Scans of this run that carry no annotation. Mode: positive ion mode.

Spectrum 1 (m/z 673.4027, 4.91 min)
211.128 31
315.105 64
316.114 9
357.183 9
381.260 100
382.266 23
409.178 8
503.248 25
527.320 31
528.315 11

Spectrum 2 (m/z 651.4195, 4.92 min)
129.056 6
135.119 17
153.130 100
154.132 12
171.140 99
172.142 7
189.151 14
239.093 10
275.115 6
293.124 7

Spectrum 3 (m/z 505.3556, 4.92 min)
83.090 7
97.067 17
135.119 33
136.122 11
137.123 8
143.105 7
153.128 100
171.139 71
250.167 8
276.165 10

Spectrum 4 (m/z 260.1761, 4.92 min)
130.058 19
147.073 15
159.067 17
174.055 13
175.066 100
176.070 34
186.057 17
188.074 15
203.097 22
216.098 20

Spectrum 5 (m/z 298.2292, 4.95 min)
159.070 100
160.077 10
168.081 19
172.077 46
173.080 15
184.077 88
185.085 69
186.089 27
210.092 10
296.204 11

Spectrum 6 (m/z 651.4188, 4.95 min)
97.069 6
129.056 8
135.118 15
153.129 100
154.131 12
171.140 80
172.143 6
189.150 6
239.093 11
293.123 8

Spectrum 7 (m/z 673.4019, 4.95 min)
169.050 10
211.128 27
315.103 69
316.111 12
333.117 19
381.263 100
382.261 22
503.248 50
504.279 12
527.319 31

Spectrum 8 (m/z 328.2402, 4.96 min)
159.067 58
160.076 20
172.077 65
173.085 32
175.069 16
184.075 26
186.084 14
188.073 19
210.088 13
326.250 100

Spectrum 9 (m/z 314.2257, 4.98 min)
146.061 33
159.070 75
172.077 21
174.056 26
175.064 100
176.069 28
188.072 80
189.079 21
198.091 26
312.229 35

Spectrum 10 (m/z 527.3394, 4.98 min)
153.126 12
169.053 8
188.062 8
211.130 71
212.132 10
237.037 10
357.190 76
381.260 100
396.437 9
525.308 8

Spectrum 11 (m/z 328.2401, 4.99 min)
142.063 8
146.032 7
159.066 24
160.077 8
172.077 24
173.082 19
186.088 11
191.037 7
310.326 7
326.249 100

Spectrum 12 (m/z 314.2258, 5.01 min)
146.063 30
159.069 56
162.056 22
172.076 33
174.058 20
175.064 100
186.086 20
188.073 59
198.092 25
312.230 55

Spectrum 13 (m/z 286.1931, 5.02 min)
146.062 9
147.069 8
174.056 7
175.065 42
186.057 100
187.060 12
188.070 17
189.080 5
200.071 7
202.087 7

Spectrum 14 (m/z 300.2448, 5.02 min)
159.069 37
172.077 18
173.079 7
184.076 34
185.084 20
186.090 9
198.090 6
298.219 100

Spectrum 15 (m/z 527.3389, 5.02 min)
187.054 17
201.013 19
211.128 100
245.112 12
271.198 12
357.187 71
358.201 12
381.261 83
382.261 30
383.261 14

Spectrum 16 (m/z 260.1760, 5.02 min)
133.055 11
142.184 9
147.071 33
175.063 100
176.067 13
186.057 11
187.058 9
188.084 21
189.086 9
258.154 13

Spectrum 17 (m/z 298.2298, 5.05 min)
158.065 4
159.069 64
160.077 5
168.081 12
172.078 52
173.081 8
184.077 100
185.084 66
186.092 18
198.096 7

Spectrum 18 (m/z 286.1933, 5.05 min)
146.061 9
147.069 7
174.059 7
175.065 41
186.058 100
187.061 6
188.071 25
200.078 6
201.080 8
202.087 10

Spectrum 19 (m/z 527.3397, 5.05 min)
169.049 16
187.055 12
188.054 6
207.013 6
211.134 70
336.678 8
357.191 100
381.261 72
382.267 24
416.249 7

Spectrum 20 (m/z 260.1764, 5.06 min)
102.066 17
146.064 87
148.066 21
161.050 22
172.070 16
172.968 22
175.065 100
176.075 16
186.062 24
188.068 65

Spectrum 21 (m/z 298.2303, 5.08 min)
159.070 78
160.073 9
168.080 10
172.077 50
173.084 12
184.078 100
185.085 60
186.091 18
198.093 11

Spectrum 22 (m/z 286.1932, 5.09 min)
146.063 13
147.068 5
174.055 7
175.064 40
176.065 7
186.057 100
187.061 11
188.072 23
201.079 10
202.085 12

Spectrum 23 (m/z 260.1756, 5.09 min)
134.058 11
146.056 22
147.071 12
159.071 10
175.064 100
176.067 11
186.054 16
188.074 11
189.069 8
203.089 11

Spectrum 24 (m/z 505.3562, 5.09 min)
135.118 15
153.129 100
154.133 5
171.140 45
189.150 5

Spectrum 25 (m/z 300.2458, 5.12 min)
159.069 81
160.073 13
168.082 4
172.078 58
173.082 13
184.078 39
185.083 25
186.090 9
198.093 4
298.218 100

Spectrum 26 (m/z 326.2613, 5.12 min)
159.068 43
160.076 15
172.076 57
173.084 24
184.077 23
185.085 20
198.091 33
200.106 9
226.125 9
324.235 100

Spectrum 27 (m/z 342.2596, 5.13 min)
158.062 26
159.068 100
160.066 21
172.077 53
173.085 39
175.065 24
198.095 40
212.114 21
224.107 22
340.230 32

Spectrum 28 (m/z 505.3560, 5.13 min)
97.066 5
111.084 6
135.120 21
153.129 100
154.133 10
171.139 65
172.142 6

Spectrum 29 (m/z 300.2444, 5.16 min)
159.069 100
160.072 6
168.085 7
172.079 37
175.067 12
184.079 26
186.090 11
188.075 7
198.096 9
298.217 82

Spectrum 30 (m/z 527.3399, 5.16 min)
169.049 8
187.059 6
211.132 100
229.145 7
245.033 5
357.191 95
358.194 20
381.262 88
382.271 10
383.283 6

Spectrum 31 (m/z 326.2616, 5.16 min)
159.070 45
172.076 76
173.080 15
183.069 18
184.075 22
185.084 22
186.091 14
198.093 37
199.098 15
324.234 100

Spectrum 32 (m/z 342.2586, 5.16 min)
158.066 24
159.069 100
172.078 26
184.073 25
188.071 35
196.078 24
198.092 27
244.134 24
324.238 29
340.228 86

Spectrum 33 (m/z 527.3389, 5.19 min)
211.132 72
212.131 16
242.148 7
357.187 75
358.195 12
359.194 7
381.260 100
382.266 17
383.174 8
416.262 7

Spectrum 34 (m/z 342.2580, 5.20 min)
159.070 100
160.073 20
172.078 62
184.074 21
185.085 23
186.093 33
198.094 30
200.104 32
324.229 32
340.230 79

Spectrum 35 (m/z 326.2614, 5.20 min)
159.068 30
172.079 92
173.079 13
183.070 11
184.077 29
185.086 34
186.089 14
198.092 38
200.102 11
324.234 100

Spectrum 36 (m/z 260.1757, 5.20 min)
147.075 12
159.067 25
162.047 28
174.064 12
175.066 100
176.079 12
186.064 13
202.236 18
221.046 14
258.162 12

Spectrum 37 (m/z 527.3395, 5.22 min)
169.041 14
187.058 11
211.129 77
212.138 9
252.167 7
329.153 9
357.190 100
358.193 13
381.260 93
382.263 29

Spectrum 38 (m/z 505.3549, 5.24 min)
111.117 5
135.118 18
153.128 100
154.131 6
171.140 41
172.142 5

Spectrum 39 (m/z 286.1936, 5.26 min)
146.062 23
174.057 12
175.063 62
176.068 10
184.070 9
186.056 100
187.056 17
188.069 27
200.076 11
201.078 10

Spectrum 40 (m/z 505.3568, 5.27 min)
93.071 4
95.088 4
97.066 7
107.087 5
135.119 25
153.129 100
154.132 8
171.139 65

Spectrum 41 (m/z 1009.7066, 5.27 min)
135.119 8
153.129 53
171.140 100
172.143 9
189.150 37
239.093 8
275.115 7
293.125 15
341.269 16
359.279 17

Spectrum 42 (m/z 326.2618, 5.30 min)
159.069 49
160.075 16
172.078 100
173.080 20
184.077 23
185.083 11
186.090 16
198.094 25
199.097 15
324.234 76

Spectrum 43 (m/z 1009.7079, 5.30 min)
147.066 4
153.128 60
154.133 6
171.139 100
172.142 11
189.150 33
275.115 4
293.125 8
341.271 12
359.278 23

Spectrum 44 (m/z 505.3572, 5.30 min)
107.087 5
109.103 5
111.119 7
135.119 22
153.128 100
154.130 7
171.139 61
172.144 7

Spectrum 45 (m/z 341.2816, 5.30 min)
158.059 35
159.068 100
172.076 76
173.086 39
175.064 42
183.070 49
184.076 31
214.091 25
324.239 49
325.240 32

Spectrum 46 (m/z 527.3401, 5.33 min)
142.991 11
169.050 24
211.133 59
212.136 12
260.159 14
329.153 15
357.188 45
358.195 13
381.266 100
382.259 23

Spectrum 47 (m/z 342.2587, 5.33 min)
159.068 100
160.076 21
172.079 78
173.087 26
175.062 45
176.072 27
186.095 33
198.092 22
230.123 23
324.234 46

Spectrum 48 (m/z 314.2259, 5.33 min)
146.059 25
159.067 44
172.082 22
175.066 100
176.070 16
185.088 24
186.059 57
187.061 20
188.072 46
227.085 22

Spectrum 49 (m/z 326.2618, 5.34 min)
95.081 20
110.978 19
146.156 23
172.074 46
184.075 23
190.031 27
198.092 29
210.087 22
214.116 23
324.230 100

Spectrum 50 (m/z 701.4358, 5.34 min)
171.053 13
239.163 18
314.223 12
315.109 94
333.121 29
409.294 100
410.289 14
503.242 36
555.362 36
556.365 16

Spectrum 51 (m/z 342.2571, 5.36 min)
159.071 82
160.069 16
162.057 18
172.075 100
175.063 35
186.096 29
188.074 35
200.112 26
212.103 17
324.236 33

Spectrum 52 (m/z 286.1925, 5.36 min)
147.067 8
159.067 6
162.060 7
175.063 47
176.070 6
186.057 100
187.058 7
188.069 28
189.079 14
202.087 8

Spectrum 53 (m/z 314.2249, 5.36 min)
146.056 15
161.050 15
174.052 31
175.064 100
184.080 19
186.059 31
188.072 57
200.071 14
202.088 17
312.228 25

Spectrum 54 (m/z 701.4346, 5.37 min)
170.071 9
211.130 20
315.107 100
333.115 29
409.294 79
410.288 24
503.248 28
531.274 38
555.347 38
556.351 20

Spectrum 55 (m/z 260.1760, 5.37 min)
118.064 24
147.067 57
159.075 28
174.059 21
175.066 100
176.067 21
186.057 40
187.058 17
188.086 25
189.069 33

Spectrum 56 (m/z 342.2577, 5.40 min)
158.064 25
159.071 100
172.077 57
175.065 38
186.093 35
188.071 29
198.090 28
230.130 22
244.141 26
324.234 33

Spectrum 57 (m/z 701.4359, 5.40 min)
169.045 12
211.132 19
315.105 66
316.109 19
333.116 14
357.189 11
409.291 100
410.296 25
503.242 37
555.352 29

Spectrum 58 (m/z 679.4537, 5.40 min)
135.119 20
153.129 95
163.150 60
171.140 76
172.142 16
181.160 100
199.171 95
200.175 15
239.094 20
293.124 15

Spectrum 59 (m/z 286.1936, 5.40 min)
146.067 18
147.070 12
174.059 9
175.065 89
176.068 18
184.081 16
186.059 100
187.055 12
188.072 27
201.086 16

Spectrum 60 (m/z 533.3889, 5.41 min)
83.087 13
107.085 12
109.106 14
111.119 11
135.121 21
153.127 100
163.151 52
171.142 25
181.163 39
199.172 14

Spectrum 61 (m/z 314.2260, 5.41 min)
132.043 19
146.063 56
159.075 16
174.059 18
175.064 100
176.071 17
186.061 44
188.074 40
296.340 26
312.201 20

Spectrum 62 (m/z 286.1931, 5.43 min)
146.063 29
147.069 19
175.063 85
176.092 11
186.058 100
187.062 18
188.076 24
201.075 15
202.087 23
284.167 9

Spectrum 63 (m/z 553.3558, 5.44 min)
169.046 8
172.080 9
211.136 53
239.161 10
357.185 59
358.187 10
407.272 100
408.276 10
409.288 27
410.301 8

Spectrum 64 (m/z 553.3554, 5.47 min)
187.061 30
211.135 64
237.144 18
286.180 20
357.188 93
358.195 16
385.220 24
407.275 100
408.285 19
409.300 46

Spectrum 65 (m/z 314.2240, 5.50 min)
146.060 23
174.058 43
175.066 100
186.061 96
188.073 41
200.067 21
201.077 21
202.084 23
215.088 22
312.201 20

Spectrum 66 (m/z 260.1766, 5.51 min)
146.060 12
147.069 13
148.066 23
162.063 20
175.064 100
184.080 11
186.023 13
188.071 12
189.078 15
258.163 13

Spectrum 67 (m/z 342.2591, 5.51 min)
146.060 36
159.071 69
172.072 29
175.060 92
188.073 75
198.096 100
240.128 31
241.107 32
268.142 30
340.230 75

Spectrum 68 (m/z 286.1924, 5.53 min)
118.071 10
158.060 9
162.053 9
174.056 8
175.065 58
176.073 10
186.057 100
188.074 30
199.066 13
202.090 23

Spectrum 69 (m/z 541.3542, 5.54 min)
211.134 38
225.146 33
302.095 18
313.083 18
320.206 16
357.194 54
371.207 31
395.278 100
396.283 21
497.263 17

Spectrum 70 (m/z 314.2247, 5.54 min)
76.039 26
146.061 55
174.048 46
175.060 100
176.070 48
186.059 62
188.074 82
200.066 21
202.084 36
245.112 23

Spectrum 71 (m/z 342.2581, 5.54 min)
147.065 74
174.057 52
175.065 61
184.074 59
186.060 76
188.070 100
198.091 35
215.087 33
226.115 33
340.231 93

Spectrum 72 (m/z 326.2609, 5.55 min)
135.115 23
138.102 16
159.070 46
172.078 41
184.075 100
185.081 61
186.109 18
242.117 19
263.331 22
324.314 18

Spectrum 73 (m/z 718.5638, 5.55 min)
95.090 8
239.240 10
265.246 14
283.254 10
315.105 10
334.226 8
339.283 9
577.521 100
578.522 52
579.528 9

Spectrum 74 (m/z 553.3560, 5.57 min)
169.049 11
187.060 15
211.132 98
253.140 11
357.190 100
358.188 17
407.279 92
408.283 20
409.290 12
410.297 16

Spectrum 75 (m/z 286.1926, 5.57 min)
146.061 11
147.072 9
175.063 100
176.070 9
186.057 84
188.069 18
198.090 9
199.066 7
201.086 11
268.163 7

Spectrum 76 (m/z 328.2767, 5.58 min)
159.075 13
172.075 29
173.080 9
184.077 11
185.084 13
186.093 23
190.025 10
198.087 14
214.116 9
326.247 100

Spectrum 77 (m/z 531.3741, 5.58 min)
93.072 7
95.086 14
135.119 25
137.134 26
153.128 100
161.135 31
163.149 8
171.139 33
179.145 34
181.161 15

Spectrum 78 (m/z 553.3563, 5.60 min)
169.046 15
211.133 63
212.141 11
239.165 13
357.186 100
385.233 16
407.276 74
408.271 15
409.292 47
410.293 10

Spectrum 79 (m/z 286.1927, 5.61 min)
174.059 11
175.064 88
176.068 13
186.057 100
187.059 15
188.071 23
189.081 20
198.087 13
200.073 8
284.316 8

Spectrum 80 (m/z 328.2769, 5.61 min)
159.071 11
160.073 14
172.074 24
184.077 14
188.075 12
193.024 12
213.128 8
214.116 7
249.059 7
326.248 100

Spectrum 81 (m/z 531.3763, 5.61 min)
93.072 12
135.117 31
137.135 18
153.129 100
161.134 37
163.147 23
171.139 58
181.160 67
189.147 12
199.169 25

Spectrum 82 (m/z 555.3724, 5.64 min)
169.052 29
211.132 42
239.156 25
313.098 20
357.190 87
385.219 37
407.280 38
409.293 100
410.289 23
553.340 47

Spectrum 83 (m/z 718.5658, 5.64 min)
95.087 10
124.017 9
219.173 9
221.225 12
225.196 9
239.238 22
265.251 10
577.521 100
578.518 29
579.534 14

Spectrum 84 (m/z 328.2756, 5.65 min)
159.071 16
160.073 8
172.075 22
173.082 17
183.070 9
184.075 29
185.083 25
186.090 19
209.072 8
326.249 100

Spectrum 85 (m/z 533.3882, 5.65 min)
93.072 10
97.104 9
107.086 19
135.118 34
136.123 8
153.128 100
163.149 41
171.139 48
181.159 93
199.173 50

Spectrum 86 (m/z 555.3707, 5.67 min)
187.062 9
211.135 44
239.164 18
357.186 56
385.224 22
408.277 9
409.293 100
410.288 9
411.206 14
553.336 10

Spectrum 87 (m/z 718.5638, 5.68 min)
239.245 12
283.289 7
308.289 9
313.271 7
434.056 6
480.326 7
575.495 6
577.515 100
578.519 37
579.538 16

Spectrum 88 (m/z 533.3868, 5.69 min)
95.087 16
97.068 17
107.085 13
135.121 19
153.128 100
163.149 41
164.155 14
171.138 51
181.160 78
199.170 32

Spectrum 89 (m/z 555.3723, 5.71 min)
187.061 20
211.132 41
239.167 19
357.190 58
358.187 15
385.217 27
409.292 100
410.302 31
451.234 13
535.335 14

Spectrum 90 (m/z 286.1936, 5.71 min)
146.059 16
147.066 9
174.059 6
175.065 35
184.071 9
186.057 100
187.056 15
188.076 29
202.087 16
214.089 7

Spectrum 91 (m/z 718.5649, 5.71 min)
53.920 6
239.235 10
265.257 9
282.281 9
309.293 7
313.295 8
339.287 12
577.523 100
578.518 27
579.533 10

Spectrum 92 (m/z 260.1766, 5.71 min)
65.005 14
122.997 16
146.063 31
147.075 17
159.066 13
172.088 15
175.065 100
176.074 18
186.057 18
244.162 22

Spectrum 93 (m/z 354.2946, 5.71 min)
158.978 15
159.070 24
172.077 100
173.106 16
176.083 15
183.061 16
184.071 17
214.103 16
270.118 15
352.255 39

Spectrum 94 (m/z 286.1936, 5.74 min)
146.062 24
147.068 22
175.060 74
176.067 24
186.058 100
188.071 63
200.081 13
201.080 14
202.088 13
263.206 10

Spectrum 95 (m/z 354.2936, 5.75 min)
159.070 72
172.076 58
173.076 46
174.084 37
186.096 32
199.102 35
243.169 24
280.193 71
335.193 26
352.267 100

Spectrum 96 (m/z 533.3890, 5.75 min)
95.087 10
123.118 13
135.119 20
153.129 100
154.132 13
163.148 50
171.139 52
181.159 97
182.162 17
199.169 43

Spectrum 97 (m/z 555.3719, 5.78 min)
211.131 67
212.139 8
239.165 26
240.162 8
357.186 90
358.193 8
385.218 40
409.292 100
410.296 42
411.204 8

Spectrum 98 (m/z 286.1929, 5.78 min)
146.058 21
147.069 13
162.030 10
175.063 58
176.066 10
184.071 13
186.058 100
187.062 12
188.074 28
202.084 10

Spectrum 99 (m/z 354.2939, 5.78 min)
120.060 34
159.064 73
160.081 49
172.075 100
186.093 46
189.068 51
191.169 36
214.127 57
338.164 40
352.252 78

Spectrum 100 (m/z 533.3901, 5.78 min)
83.088 13
111.118 16
135.119 35
153.129 100
154.128 17
163.148 87
171.140 37
181.160 93
182.164 19
199.172 53

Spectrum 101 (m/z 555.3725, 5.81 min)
169.046 9
187.060 6
211.131 47
239.159 15
357.191 100
358.192 9
385.224 24
386.220 9
409.295 68
410.296 19

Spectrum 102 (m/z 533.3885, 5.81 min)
93.072 11
107.085 10
135.118 31
153.129 91
154.132 16
163.148 62
171.140 32
181.160 100
182.163 12
199.171 33

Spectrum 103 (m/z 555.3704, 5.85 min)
211.132 62
239.165 23
286.180 16
357.181 57
358.192 30
385.221 31
409.293 100
410.291 30
467.229 12
553.339 13

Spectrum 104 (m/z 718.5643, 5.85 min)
83.090 6
95.094 9
109.099 6
123.117 15
239.236 11
265.253 17
282.279 20
577.521 100
578.522 48
579.521 14

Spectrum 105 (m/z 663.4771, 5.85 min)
341.031 10
379.169 19
383.143 22
439.205 58
495.264 75
496.267 11
551.328 100
552.333 29
607.388 28
608.401 15

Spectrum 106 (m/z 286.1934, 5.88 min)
95.050 7
146.064 17
147.074 15
150.089 8
159.069 9
175.067 33
176.077 11
186.057 100
188.071 26
228.181 7

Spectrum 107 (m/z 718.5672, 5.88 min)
239.243 7
265.257 7
282.282 14
308.300 8
313.268 12
340.302 7
577.522 100
578.523 27
579.524 6
580.529 6

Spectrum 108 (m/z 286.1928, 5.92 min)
146.061 19
147.070 12
162.056 15
175.062 51
186.058 100
187.059 12
188.073 15
189.078 21
198.098 15
202.087 11

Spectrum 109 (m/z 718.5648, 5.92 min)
135.115 5
239.239 12
265.258 8
282.281 8
313.276 6
339.287 12
575.503 6
577.521 100
578.522 36
579.530 6

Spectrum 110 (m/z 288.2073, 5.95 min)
146.059 6
147.071 7
162.054 11
174.064 9
175.062 78
176.074 12
186.059 74
187.066 10
188.075 35
286.183 100

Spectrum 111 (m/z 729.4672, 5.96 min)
181.161 5
239.166 6
411.737 6
437.340 11
438.326 7
532.316 4
589.521 9
685.435 100
686.448 37
687.442 7

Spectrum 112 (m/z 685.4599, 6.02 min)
140.072 36
286.201 31
287.183 21
340.313 23
343.259 20
353.267 100
354.270 33
383.149 26
386.876 25

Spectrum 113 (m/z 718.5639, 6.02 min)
239.240 13
240.249 6
265.254 12
282.282 15
308.291 8
577.520 100
578.523 35
579.528 7
626.392 4

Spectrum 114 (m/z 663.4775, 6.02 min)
327.071 8
383.147 34
439.194 36
440.207 9
495.263 100
496.267 24
551.328 64
552.331 20
607.393 21
608.396 12

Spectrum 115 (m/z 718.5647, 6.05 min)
239.238 16
265.252 13
282.278 17
339.295 5
576.495 5
577.515 100
578.523 39
579.524 10

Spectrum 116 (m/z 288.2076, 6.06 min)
146.063 26
147.065 17
159.070 16
162.055 18
175.065 82
176.065 18
186.054 96
187.063 24
188.077 18
286.182 100

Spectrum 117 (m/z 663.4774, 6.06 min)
327.099 9
363.178 8
383.146 41
439.206 37
495.267 100
496.265 32
551.328 43
552.340 22
607.390 27
608.390 12

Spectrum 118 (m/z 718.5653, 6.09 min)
71.087 7
84.089 9
95.084 9
239.244 14
282.276 9
313.280 7
339.296 14
577.520 100
578.522 38
579.533 10

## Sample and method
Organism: Pseudomonas aeruginosa
MS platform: microTOF LC
Sample: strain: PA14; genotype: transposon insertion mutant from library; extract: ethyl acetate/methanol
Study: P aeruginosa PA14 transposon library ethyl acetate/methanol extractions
